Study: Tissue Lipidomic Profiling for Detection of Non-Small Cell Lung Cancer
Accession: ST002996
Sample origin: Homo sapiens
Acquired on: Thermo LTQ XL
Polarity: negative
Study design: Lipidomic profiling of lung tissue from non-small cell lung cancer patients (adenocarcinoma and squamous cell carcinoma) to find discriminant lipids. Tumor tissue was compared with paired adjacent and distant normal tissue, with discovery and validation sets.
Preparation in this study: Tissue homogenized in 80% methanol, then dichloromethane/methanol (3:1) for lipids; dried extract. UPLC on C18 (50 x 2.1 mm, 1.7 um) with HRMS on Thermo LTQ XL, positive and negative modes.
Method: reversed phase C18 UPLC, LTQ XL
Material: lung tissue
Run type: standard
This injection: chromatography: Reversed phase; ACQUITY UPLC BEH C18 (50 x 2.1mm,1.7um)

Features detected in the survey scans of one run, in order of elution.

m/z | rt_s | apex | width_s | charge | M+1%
196.014 | 743 | 2.4e4 | 9 | - | -
177.018 | 744 | 3.7e4 | 19 | - | -
355.029 | 744 | 2.9e4 | 23 | - | -
179.045 | 744 | 2.8e4 | 7 | - | -
507.111 | 744 | 2.5e4 | 19 | - | -
380.086 | 745 | 4.6e4 | 109 | - | -
245.058 | 745 | 4.4e4 | 94 | - | -
215.993 | 745 | 3.4e4 | 45 | - | -
188.082 | 745 | 3.0e4 | 8 | - | -
278.093 | 746 | 3.6e4 | 58 | - | -
265.073 | 746 | 3.4e4 | 39 | - | -
297.854 | 746 | 3.2e4 | 14 | - | -
273.053 | 746 | 2.6e4 | 9 | - | -
219.031 | 748 | 4.3e4 | 62 | - | -
275.069 | 748 | 3.3e4 | 18 | - | -
320.963 | 748 | 2.9e4 | 12 | - | -
338.788 | 748 | 2.5e4 | 12 | - | -
354.704 | 748 | 2.2e4 | 13 | - | -
252.089 | 748 | 2.1e4 | 9 | - | -
144.991 | 749 | 3.1e4 | 19 | - | -
319.066 | 749 | 2.7e4 | 7 | - | -
135.970 | 749 | 2.3e4 | 11 | - | -
145.022 | 749 | 2.3e4 | 7 | - | -
141.045 | 750 | 3.9e4 | 6 | - | -
112.989 | 750 | 3.2e4 | 23 | - | -
119.034 | 750 | 3.1e4 | 7 | - | -
131.043 | 750 | 3.0e4 | 6 | - | -
471.983 | 750 | 2.9e4 | 8 | - | -
187.041 | 750 | 2.7e4 | 8 | - | -
251.093 | 750 | 2.5e4 | 12 | - | -
152.063 | 750 | 2.5e4 | 12 | - | -
168.066 | 751 | 3.6e4 | 9 | - | -
152.045 | 751 | 3.1e4 | 11 | - | -
328.066 | 751 | 2.7e4 | 13 | - | -
139.003 | 752 | 3.1e4 | 6 | - | -
129.044 | 752 | 3.0e4 | 22 | - | -
132.038 | 752 | 3.0e4 | 8 | - | -
316.948 | 752 | 2.8e4 | 7 | - | -
240.031 | 753 | 3.6e4 | 34 | - | -
131.070 | 755 | 4.3e4 | 29 | - | -
278.068 | 755 | 3.1e4 | 8 | - | -
135.038 | 755 | 3.0e4 | 11 | - | -
201.112 | 756 | 4.0e4 | 108 | - | -
145.014 | 756 | 3.7e4 | 53 | - | -
193.035 | 756 | 3.6e4 | 54 | - | -
822.531 | 756 | 3.6e4 | 9 | - | -
303.071 | 756 | 3.6e4 | 56 | - | -
304.055 | 756 | 3.4e4 | 32 | - | -
235.073 | 756 | 3.1e4 | 21 | - | -
151.014 | 756 | 2.8e4 | 31 | - | -
221.800 | 756 | 2.7e4 | 12 | - | -
196.044 | 756 | 2.7e4 | 15 | - | -
135.044 | 757 | 3.0e4 | 11 | - | -
235.926 | 758 | 3.0e4 | 18 | - | -
176.961 | 759 | 3.4e4 | 46 | - | -
252.023 | 759 | 2.9e4 | 45 | - | -
228.041 | 759 | 2.6e4 | 13 | - | -
136.003 | 760 | 3.8e4 | 26 | - | -
297.854 | 760 | 3.8e4 | 7 | - | -
210.883 | 760 | 3.6e4 | 20 | - | -
255.023 | 760 | 2.9e4 | 8 | - | -
281.842 | 760 | 2.1e4 | 7 | - | -
158.046 | 762 | 4.4e4 | 59 | - | -
160.998 | 762 | 3.3e4 | 33 | - | -
100.932 | 762 | 3.2e4 | 12 | - | -
230.057 | 762 | 3.2e4 | 18 | - | -
179.045 | 762 | 2.9e4 | 18 | - | -
204.030 | 762 | 2.7e4 | 15 | - | -
281.105 | 762 | 2.5e4 | 9 | - | -
323.060 | 762 | 2.4e4 | 6 | - | -
272.058 | 762 | 2.3e4 | 9 | - | -
185.117 | 762 | 2.0e4 | 8 | - | -
158.054 | 763 | 4.3e4 | 13 | - | -
272.859 | 763 | 3.3e4 | 21 | - | -
300.089 | 763 | 3.3e4 | 32 | - | -
176.034 | 763 | 3.0e4 | 74 | - | -
181.062 | 763 | 2.7e4 | 31 | - | -
173.117 | 763 | 2.5e4 | 8 | - | -
223.798 | 763 | 2.3e4 | 5 | - | -
301.018 | 764 | 4.4e4 | 83 | - | -
145.086 | 764 | 3.2e4 | 19 | - | -
201.030 | 764 | 2.9e4 | 18 | - | -
199.050 | 764 | 2.6e4 | 15 | - | -
224.094 | 764 | 2.4e4 | 12 | - | -
154.941 | 765 | 4.2e4 | 58 | - | -
282.034 | 765 | 3.3e4 | 48 | - | -
133.022 | 765 | 3.0e4 | 11 | - | -
241.073 | 766 | 3.7e4 | 31 | - | -
369.121 | 766 | 2.9e4 | 13 | - | -
240.089 | 766 | 2.8e4 | 18 | - | -
166.050 | 766 | 2.6e4 | 9 | - | -
822.531 | 766 | 2.5e4 | 21 | - | -
147.038 | 767 | 4.6e4 | 147 | - | -
159.038 | 767 | 3.7e4 | 41 | - | -
215.128 | 767 | 3.3e4 | 11 | - | -
187.907 | 769 | 3.8e4 | 53 | - | -
253.073 | 769 | 2.9e4 | 42 | - | -
311.223 | 769 | 2.3e4 | 12 | - | -
208.051 | 770 | 4.6e4 | 63 | - | -
384.935 | 770 | 4.0e4 | 49 | - | -
